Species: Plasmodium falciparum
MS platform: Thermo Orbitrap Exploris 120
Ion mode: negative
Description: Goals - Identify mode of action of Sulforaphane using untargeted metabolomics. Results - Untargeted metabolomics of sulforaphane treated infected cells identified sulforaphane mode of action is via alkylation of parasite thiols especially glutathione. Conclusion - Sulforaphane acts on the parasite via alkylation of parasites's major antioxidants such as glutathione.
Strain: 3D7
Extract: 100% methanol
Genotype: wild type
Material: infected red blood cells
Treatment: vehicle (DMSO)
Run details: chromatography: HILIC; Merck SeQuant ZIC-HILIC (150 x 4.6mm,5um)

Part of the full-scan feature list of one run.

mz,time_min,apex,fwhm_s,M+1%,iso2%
604.753,12.27,2.0e5,4,-,-
724.713,12.27,1.9e5,4,-,-
784.692,12.27,1.9e5,5,-,-
440.831,12.27,1.9e5,6,-,-
593.762,12.27,1.5e5,5,-,-
653.742,12.27,1.5e5,5,-,-
702.731,12.27,1.4e5,5,-,-
391.842,12.27,1.4e5,8,-,-
806.675,12.27,1.4e5,5,-,-
340.858,12.27,1.4e5,13,-,-
773.701,12.27,1.1e5,4,-,-
904.651,12.27,1.0e5,5,-,-
697.706,12.27,9.6e4,5,-,-
822.689,12.27,9.2e4,4,-,-
871.679,12.27,8.5e4,4,-,-
795.685,12.27,8.3e4,6,-,-
800.708,12.27,8.0e4,4,-,-
183.939,12.27,6.6e4,11,-,-
300.885,12.29,6.3e5,9,-,-
424.815,12.29,5.6e5,6,-,-
508.797,12.29,3.6e5,7,-,-
342.854,12.29,3.3e5,6,-,-
473.804,12.29,2.9e5,5,-,-
686.715,12.29,2.5e5,5,-,-
413.824,12.29,2.5e5,6,-,-
362.850,12.29,2.4e5,5,-,-
331.863,12.29,2.3e5,5,-,-
406.827,12.29,2.2e5,5,-,-
555.765,12.29,2.0e5,5,-,-
531.255,12.29,2.0e5,5,-,-
533.253,12.29,1.9e5,5,-,-
344.861,12.29,1.8e5,5,-,-
484.795,12.29,1.8e5,6,-,-
435.806,12.29,1.6e5,5,-,-
495.785,12.29,1.6e5,5,-,-
708.697,12.29,1.5e5,4,-,-
626.735,12.29,1.4e5,4,-,-
675.724,12.29,1.3e5,5,-,-
615.744,12.29,1.3e5,5,-,-
828.656,12.29,1.3e5,5,-,-
239.017,12.29,1.2e5,14,-,-
746.694,12.29,1.1e5,5,-,-
757.685,12.29,1.0e5,5,-,-
619.738,12.29,9.8e4,4,-,-
637.726,12.29,9.4e4,5,-,-
506.777,12.29,9.4e4,4,-,-
694.043,12.29,8.9e4,4,-,-
735.707,12.29,8.6e4,7,-,-
817.668,12.29,7.4e4,6,-,-
232.130,12.29,7.2e4,12,-,-
821.658,12.29,6.6e4,4,-,-
406.849,12.30,4.8e5,8,-,-
340.877,12.30,3.2e5,9,-,-
566.756,12.30,2.7e5,5,-,-
417.818,12.30,2.5e5,5,-,-
355.853,12.30,2.0e5,6,-,-
366.857,12.30,2.0e5,7,-,-
530.780,12.30,2.0e5,6,-,-
477.797,12.30,1.6e5,5,-,-
395.836,12.30,1.5e5,5,-,-
672.720,12.30,1.5e5,5,-,-
324.865,12.30,1.4e5,4,-,-
606.749,12.30,1.2e5,5,-,-
488.788,12.30,1.2e5,4,-,-
459.809,12.30,1.1e5,5,-,-
548.768,12.30,1.1e5,5,-,-
373.841,12.30,1.1e5,5,-,-
419.826,12.30,8.9e4,5,-,-
605.744,12.30,7.3e4,4,-,-
93.020,12.30,6.9e4,4,-,-
534.774,12.30,6.3e4,6,-,-
388.838,12.32,3.5e5,5,-,-
399.830,12.32,2.6e5,5,-,-
470.800,12.32,1.8e5,5,-,-
742.068,12.32,1.8e5,15,30,-
572.771,12.32,1.5e5,5,-,-
463.803,12.32,1.5e5,6,-,-
512.791,12.32,1.4e5,5,-,-
594.752,12.32,1.3e5,5,-,-
309.506,12.32,1.3e5,15,-,-
741.496,12.32,1.2e5,8,-,-
778.685,12.32,1.1e5,5,-,-
749.706,12.32,1.0e5,5,-,-
326.873,12.32,9.8e4,5,-,-
501.801,12.32,9.4e4,5,-,-
583.762,12.32,8.4e4,6,-,-
658.726,12.32,7.7e4,5,-,-
764.690,12.32,7.6e4,5,-,-
472.821,12.33,5.0e5,7,-,-
337.864,12.33,3.5e5,5,-,-
381.841,12.33,3.1e5,6,-,-
370.850,12.33,3.0e5,6,-,-
600.768,12.33,3.0e5,6,-,-
494.803,12.33,2.8e5,6,-,-
554.783,12.33,2.3e5,5,-,-
198.936,12.33,2.3e5,16,-,-
636.744,12.33,2.1e5,5,-,-
452.812,12.33,2.0e5,6,-,-
536.794,12.33,1.9e5,6,-,-
742.709,12.33,1.9e5,5,-,-
713.474,12.33,1.8e5,8,43,-
401.837,12.33,1.5e5,6,-,-
731.718,12.33,1.4e5,4,-,-
441.821,12.33,1.2e5,6,-,-
570.772,12.33,1.2e5,5,-,-
713.726,12.33,1.2e5,10,-,-
308.885,12.33,1.0e5,7,-,-
587.755,12.33,1.0e5,5,-,-
753.699,12.33,8.9e4,4,-,-
589.776,12.33,6.5e4,5,-,-
352.862,12.35,4.7e5,7,-,-
304.901,12.35,4.7e5,15,-,-
319.876,12.35,4.5e5,7,-,-
330.880,12.35,3.8e5,16,-,-
434.823,12.35,2.8e5,5,-,-
518.806,12.35,2.6e5,6,-,-
706.732,12.35,2.4e5,6,-,-
372.858,12.35,2.4e5,8,-,-
695.741,12.35,1.7e5,5,-,-
154.062,12.35,1.6e5,14,-,-
423.832,12.35,1.5e5,5,-,-
578.785,12.35,1.3e5,6,-,-
635.761,12.35,1.3e5,5,-,-
724.720,12.35,1.3e5,5,-,-
512.813,12.35,1.2e5,7,-,-
684.749,12.35,1.2e5,5,-,-
447.835,12.35,1.1e5,8,-,-
476.814,12.35,1.0e5,5,-,-
381.863,12.35,8.7e4,7,-,-
611.758,12.35,8.6e4,5,-,-
547.785,12.35,7.6e4,6,-,-
516.784,12.35,7.5e4,6,-,-
507.815,12.35,7.4e4,5,-,-
622.750,12.35,7.2e4,9,-,-
892.636,12.35,7.1e4,4,-,-
454.820,12.35,7.0e4,5,-,-
618.755,12.35,7.0e4,4,-,-
781.696,12.35,6.9e4,5,-,-
666.762,12.35,6.4e4,5,-,-
458.826,12.36,5.6e5,9,-,-
405.844,12.36,4.2e5,8,-,-
688.744,12.36,2.2e5,5,-,-
593.770,12.36,1.8e5,6,-,-
238.929,12.36,1.7e5,19,-,-
834.678,12.36,1.7e5,7,-,-
728.714,12.36,1.6e5,7,-,-
582.779,12.36,1.4e5,6,-,-
308.061,12.36,1.3e5,46,-,-
759.714,12.36,9.7e4,5,-,-
717.723,12.36,9.2e4,5,-,-
465.824,12.36,9.2e4,5,-,-
770.705,12.36,8.5e4,4,-,-
653.750,12.36,8.5e4,4,-,-
531.805,12.36,8.4e4,7,-,-
224.166,12.36,6.5e4,13,-,-
812.696,12.36,6.5e4,4,-,-
132.868,12.36,6.4e4,16,-,-
123.902,12.38,3.7e5,30,-,-
500.818,12.38,3.4e5,7,-,-
476.837,12.38,2.8e5,14,-,-
677.752,12.38,2.5e5,6,-,-
699.735,12.38,1.5e5,5,-,-
1024.624,12.38,1.4e5,7,-,-
752.716,12.38,1.3e5,7,-,-
772.711,12.38,7.8e4,5,-,-
940.643,12.38,7.2e4,5,-,-
166.996,12.38,7.1e4,11,-,-
564.791,12.39,6.9e5,9,-,-
670.755,12.39,6.9e5,10,9,-
659.764,12.39,3.0e5,9,-,-
542.809,12.39,2.4e5,14,-,-
584.787,12.39,2.1e5,8,-,-
617.773,12.39,2.1e5,7,-,-
606.782,12.39,1.4e5,8,-,-
706.077,12.39,1.0e5,5,-,-
489.827,12.39,8.5e4,5,-,-
478.822,12.39,7.9e4,5,-,-
805.698,12.39,7.5e4,5,-,-
911.663,12.39,7.3e4,7,-,-
858.680,12.39,7.3e4,5,-,-
847.691,12.39,6.7e4,5,-,-
396.861,12.41,6.6e5,15,-,-
376.865,12.41,6.5e5,14,-,-
323.883,12.41,3.8e5,13,-,-
776.720,12.41,3.6e5,8,-,-
860.702,12.41,2.2e5,13,-,-
723.737,12.41,2.1e5,8,-,-
743.732,12.41,1.4e5,8,-,-
604.783,12.41,1.3e5,13,-,-
818.711,12.41,9.9e4,9,-,-
712.746,12.41,9.0e4,10,-,-
343.879,12.41,8.7e4,8,-,-
790.051,12.41,8.3e4,6,-,-
710.747,12.41,7.8e4,9,-,-
754.735,12.41,7.7e4,7,-,-
589.295,12.41,7.6e4,9,-,-
565.048,12.42,7.2e5,12,17,-
694.758,12.42,4.4e5,16,10,-
555.808,12.42,4.4e5,14,-,-
630.785,12.42,2.9e5,14,-,-
